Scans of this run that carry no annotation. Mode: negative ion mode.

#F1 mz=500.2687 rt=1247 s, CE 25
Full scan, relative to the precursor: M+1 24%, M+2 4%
strong (>30%): 202.0788
medium (5-30%): 202.0500 202.1012

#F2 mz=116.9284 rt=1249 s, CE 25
strong (>30%): 99.9255 116.9282
medium (5-30%): 73.0291

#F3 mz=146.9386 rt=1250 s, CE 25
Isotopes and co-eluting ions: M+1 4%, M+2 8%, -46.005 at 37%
strong (>30%): 51.1485 68.7211 79.0284 90.5826 95.2098 98.5300 99.2685 99.2961 111.1816 119.6339

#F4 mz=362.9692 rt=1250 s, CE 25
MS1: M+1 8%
strong (>30%): 168.9893 202.0788 318.9797
medium (5-30%): 118.9923 202.0497 202.1010 202.1074
weak (<5%): 319.9831

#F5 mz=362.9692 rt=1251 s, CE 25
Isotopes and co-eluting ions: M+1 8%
strong (>30%): 168.9893 202.0788 318.9798
medium (5-30%): 118.9923 202.0501 202.1009
weak (<5%): 202.1075 202.1137 202.8885 319.9840

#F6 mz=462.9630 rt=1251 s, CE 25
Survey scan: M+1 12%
strong (>30%): 202.0788
medium (5-30%): 202.0500 202.1010
weak (<5%): 202.1143 202.8883 418.9741

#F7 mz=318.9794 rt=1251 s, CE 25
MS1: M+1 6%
strong (>30%): 118.9923 168.9893 202.0788 318.9798
medium (5-30%): 169.9928 202.1011
weak (<5%): 202.1073 202.1146

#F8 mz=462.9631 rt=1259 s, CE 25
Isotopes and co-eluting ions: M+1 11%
strong (>30%): 202.0788
medium (5-30%): 202.1011
weak (<5%): 168.9894 202.8869 218.9861 401.3058 418.9748 419.3176

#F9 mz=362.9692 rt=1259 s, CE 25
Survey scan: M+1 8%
strong (>30%): 168.9893 202.0788 318.9797
medium (5-30%): 118.9923 202.1011 202.1075 319.9834
weak (<5%): 202.8881 319.0015

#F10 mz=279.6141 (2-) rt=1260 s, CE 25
strong (>30%): 202.0788
medium (5-30%): 202.0505 202.1010 279.6146
weak (<5%): 201.2738 202.0443 202.1075 202.8887

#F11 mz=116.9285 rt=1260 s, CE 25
strong (>30%): 99.9255 116.9282
medium (5-30%): 73.0291

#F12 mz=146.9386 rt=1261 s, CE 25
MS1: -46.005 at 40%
strong (>30%): 56.1467 56.4487 58.9586 66.2997 74.2507 76.4563 79.3924 84.5799 90.2536 98.6904 102.9485 112.0474

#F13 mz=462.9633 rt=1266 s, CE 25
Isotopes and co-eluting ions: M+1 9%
strong (>30%): 202.0788
medium (5-30%): 202.0500 202.1011
weak (<5%): 202.1137 218.9865

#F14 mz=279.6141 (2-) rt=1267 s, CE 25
strong (>30%): 202.0788
medium (5-30%): 202.0500 202.1011 279.6145
weak (<5%): 96.9597 201.2757

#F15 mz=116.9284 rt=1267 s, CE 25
strong (>30%): 99.9255 116.9282
medium (5-30%): 73.0291 100.9256

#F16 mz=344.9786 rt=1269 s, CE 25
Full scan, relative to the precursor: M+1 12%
strong (>30%): 202.0788
medium (5-30%): 202.1010
weak (<5%): 202.1075

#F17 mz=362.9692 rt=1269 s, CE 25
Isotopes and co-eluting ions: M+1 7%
strong (>30%): 168.9893 202.0788 318.9798
medium (5-30%): 118.9924 202.1011
weak (<5%): 202.1073 202.1143

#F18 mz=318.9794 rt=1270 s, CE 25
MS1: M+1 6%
strong (>30%): 118.9923 168.9893 202.0788 318.9797
medium (5-30%): 202.1009
weak (<5%): 202.1080

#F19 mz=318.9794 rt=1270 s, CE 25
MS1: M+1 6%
strong (>30%): 118.9923 168.9893 202.0788 318.9798
medium (5-30%): 202.1013 202.1073
weak (<5%): 169.9927

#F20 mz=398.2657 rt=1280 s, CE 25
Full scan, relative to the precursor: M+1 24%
strong (>30%): 202.0788
medium (5-30%): 202.0504 202.1010 398.2667
weak (<5%): 202.0432 202.1078 283.2390

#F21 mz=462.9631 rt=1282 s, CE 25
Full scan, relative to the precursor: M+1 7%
strong (>30%): 202.0788
medium (5-30%): 202.0500 202.1011
weak (<5%): 168.9893 202.0444 202.1074 218.9863 418.9741

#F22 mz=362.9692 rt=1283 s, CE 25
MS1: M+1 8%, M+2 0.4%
strong (>30%): 168.9893 202.0788 318.9797
medium (5-30%): 118.9923 202.1004 202.1075 319.9832

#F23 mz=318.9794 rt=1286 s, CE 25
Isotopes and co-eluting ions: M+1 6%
strong (>30%): 118.9923 168.9893 202.0788 318.9798
medium (5-30%): 202.1012
weak (<5%): 202.1075

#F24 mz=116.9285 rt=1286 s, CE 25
strong (>30%): 99.9255 116.9282
medium (5-30%): 73.0291

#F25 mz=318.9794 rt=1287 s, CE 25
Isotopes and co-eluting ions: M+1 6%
strong (>30%): 118.9923 168.9893 202.0788 318.9797
medium (5-30%): 202.1010
weak (<5%): 169.9929 202.0384 202.1074 202.1138

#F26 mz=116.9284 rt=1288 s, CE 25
strong (>30%): 99.9255 116.9282
medium (5-30%): 73.0290 100.9256
weak (<5%): 99.0087

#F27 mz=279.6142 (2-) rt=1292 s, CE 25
strong (>30%): 202.0788
medium (5-30%): 202.0437 202.0504 202.1010 279.6145
weak (<5%): 202.1075

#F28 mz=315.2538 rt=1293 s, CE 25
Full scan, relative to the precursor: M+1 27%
strong (>30%): 202.0788
medium (5-30%): 202.1010 315.2540
weak (<5%): 59.0134 202.1078

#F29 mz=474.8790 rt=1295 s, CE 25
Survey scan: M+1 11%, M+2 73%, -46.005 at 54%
strong (>30%): 202.0788
medium (5-30%): 202.0499 202.1011
weak (<5%): 202.1143 202.8869

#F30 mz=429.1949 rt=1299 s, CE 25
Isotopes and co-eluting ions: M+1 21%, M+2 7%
strong (>30%): 202.0788
medium (5-30%): 202.0500 202.1012 429.1962

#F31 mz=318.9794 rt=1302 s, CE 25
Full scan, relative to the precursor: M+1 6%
strong (>30%): 118.9923 168.9893 202.0788 318.9798
medium (5-30%): 202.1012
weak (<5%): 202.1075

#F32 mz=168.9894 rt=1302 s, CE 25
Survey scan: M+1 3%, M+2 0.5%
strong (>30%): 168.9893
weak (<5%): 61.7634 72.2706 85.6294 88.3367 121.6516 127.3177 150.9383 161.6277

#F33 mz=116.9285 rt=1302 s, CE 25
strong (>30%): 99.9255 116.9282
medium (5-30%): 73.0291

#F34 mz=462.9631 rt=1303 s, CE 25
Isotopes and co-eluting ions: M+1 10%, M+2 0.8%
strong (>30%): 202.0788
medium (5-30%): 168.9894 202.0499 202.1012 218.9861
weak (<5%): 202.1144

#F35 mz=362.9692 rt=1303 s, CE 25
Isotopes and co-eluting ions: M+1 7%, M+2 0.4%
strong (>30%): 168.9893 202.0788 318.9798
medium (5-30%): 118.9923 202.1012 202.1073 319.9833
weak (<5%): 202.8876

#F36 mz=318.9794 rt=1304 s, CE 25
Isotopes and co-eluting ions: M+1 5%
strong (>30%): 118.9923 168.9893 202.0788 318.9798
medium (5-30%): 169.9927 202.1011
weak (<5%): 202.1075

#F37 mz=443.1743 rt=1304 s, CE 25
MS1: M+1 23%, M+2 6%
strong (>30%): 202.0788
medium (5-30%): 202.0504 202.1009 443.1753

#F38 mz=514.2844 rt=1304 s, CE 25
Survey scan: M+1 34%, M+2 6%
strong (>30%): 202.0788
medium (5-30%): 202.0501 202.1013 514.2860
weak (<5%): 202.8884

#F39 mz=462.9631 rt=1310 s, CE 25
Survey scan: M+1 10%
strong (>30%): 202.0788
medium (5-30%): 168.9893 202.0434 202.1012 218.9863 418.9744
weak (<5%): 202.1075

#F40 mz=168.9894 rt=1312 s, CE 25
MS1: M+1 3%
strong (>30%): 168.9893
weak (<5%): 60.2933 63.6586 141.7954

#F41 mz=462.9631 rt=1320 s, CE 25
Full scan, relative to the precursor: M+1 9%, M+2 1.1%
strong (>30%): 202.0788
medium (5-30%): 168.9893 202.1012 202.1074 218.9862 418.9739
weak (<5%): 202.0442 202.8865

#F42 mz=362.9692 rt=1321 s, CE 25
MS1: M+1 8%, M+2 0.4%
strong (>30%): 168.9893 202.0788 318.9798
medium (5-30%): 118.9924 202.1011 202.1075 319.9829
weak (<5%): 202.1136

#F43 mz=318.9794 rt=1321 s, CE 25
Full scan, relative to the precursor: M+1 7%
strong (>30%): 118.9923 168.9893 202.0788 318.9798
medium (5-30%): 202.1012
weak (<5%): 202.1075

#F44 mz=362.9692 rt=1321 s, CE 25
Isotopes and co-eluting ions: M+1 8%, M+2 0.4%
strong (>30%): 168.9893 202.0788 318.9798
medium (5-30%): 118.9924 202.1011 202.1078
weak (<5%): 319.9831

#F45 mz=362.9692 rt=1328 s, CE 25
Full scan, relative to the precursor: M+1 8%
strong (>30%): 168.9893 202.0788 318.9798
medium (5-30%): 118.9923 202.1011 202.1078
weak (<5%): 319.9831

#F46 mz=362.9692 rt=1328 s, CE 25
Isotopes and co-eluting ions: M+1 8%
strong (>30%): 168.9893 202.0788 318.9798
medium (5-30%): 118.9923 202.1010 202.1077
weak (<5%): 319.9836

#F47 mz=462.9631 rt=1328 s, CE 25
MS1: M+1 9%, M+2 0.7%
strong (>30%): 202.0788
medium (5-30%): 168.9893 202.0502 202.1012 218.9862 418.9742
weak (<5%): 202.0381 202.1075 202.8895

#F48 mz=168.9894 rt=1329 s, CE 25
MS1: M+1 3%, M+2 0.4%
strong (>30%): 168.9893
weak (<5%): 85.0419 99.1388 141.0924

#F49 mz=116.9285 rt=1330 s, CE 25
strong (>30%): 99.9255 116.9282
medium (5-30%): 73.0291 100.9256

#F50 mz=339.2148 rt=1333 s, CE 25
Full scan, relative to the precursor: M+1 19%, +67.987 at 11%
strong (>30%): 202.0788
medium (5-30%): 202.0504 202.1011 271.2283
weak (<5%): 202.1074 202.1135 339.2168

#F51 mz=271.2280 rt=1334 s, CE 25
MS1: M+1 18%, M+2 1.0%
strong (>30%): 202.0788 271.2281
medium (5-30%): 202.1010
weak (<5%): 202.1077 253.2181

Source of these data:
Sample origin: Homo sapiens
MS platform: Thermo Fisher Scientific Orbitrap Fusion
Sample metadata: clinical group: maternal vitamin D deficient (25-D <20 ng/mL); material: infant stool; extract: methanol; vitamin d status: Low; sample source: Infant Stool MS Ionization; chromatography: Reversed phase; Phenomenex Luna C18 (100 mm x 1 mm, 3-micron, 100 angstrom Pore)
Title: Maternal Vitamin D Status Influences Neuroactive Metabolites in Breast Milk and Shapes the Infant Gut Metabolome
